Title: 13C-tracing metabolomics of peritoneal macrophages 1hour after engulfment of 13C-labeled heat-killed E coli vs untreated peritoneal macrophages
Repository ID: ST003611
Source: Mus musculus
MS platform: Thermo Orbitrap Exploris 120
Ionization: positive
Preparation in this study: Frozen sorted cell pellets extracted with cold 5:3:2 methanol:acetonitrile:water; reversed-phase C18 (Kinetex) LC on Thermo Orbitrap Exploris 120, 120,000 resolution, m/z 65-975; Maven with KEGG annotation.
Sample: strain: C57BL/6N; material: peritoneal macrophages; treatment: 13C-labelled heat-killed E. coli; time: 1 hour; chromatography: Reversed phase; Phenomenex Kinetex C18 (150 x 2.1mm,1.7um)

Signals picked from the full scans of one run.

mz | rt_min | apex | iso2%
277.905 | 3.87 | 1.3e5 | -
110.523 | 3.87 | 4.1e5 | -
91.009 | 3.87 | 2.9e5 | -
247.468 | 3.87 | 2.5e5 | -
94.547 | 3.87 | 1.8e5 | -
426.218 | 3.87 | 1.8e5 | -
238.462 | 3.87 | 1.8e5 | -
154.486 | 3.87 | 1.7e5 | -
193.999 | 3.87 | 1.5e5 | -
168.484 | 3.87 | 1.5e5 | -
182.991 | 3.87 | 4.1e5 | -
105.520 | 3.87 | 3.1e5 | -
199.029 | 3.87 | 2.6e5 | -
139.018 | 3.87 | 2.0e5 | -
227.944 | 3.87 | 1.9e5 | -
158.993 | 3.87 | 1.8e5 | -
119.536 | 3.87 | 1.7e5 | -
118.016 | 3.87 | 1.5e5 | -
182.496 | 3.87 | 1.3e5 | -
201.999 | 3.87 | 1.2e5 | -
181.014 | 3.87 | 9.4e4 | -
74.096 | 3.88 | 3.6e5 | -
119.515 | 3.88 | 3.0e5 | -
138.980 | 3.88 | 2.4e5 | -
149.940 | 3.88 | 1.6e5 | -
104.031 | 3.88 | 1.4e5 | -
176.013 | 3.88 | 3.1e5 | -
102.533 | 3.88 | 2.2e5 | -
121.966 | 3.88 | 1.9e5 | -
135.970 | 3.88 | 9.6e4 | -
169.997 | 3.88 | 9.5e4 | -
72.937 | 3.89 | 2.2e5 | -
221.994 | 3.89 | 9.2e4 | -
146.980 | 3.89 | 1.3e6 | -
154.986 | 3.89 | 3.1e5 | -
170.488 | 3.89 | 1.7e5 | -
160.984 | 3.89 | 1.1e5 | -
395.795 | 3.89 | 9.1e4 | -
114.516 | 3.89 | 8.6e4 | -
404.816 | 3.90 | 1.9e5 | -
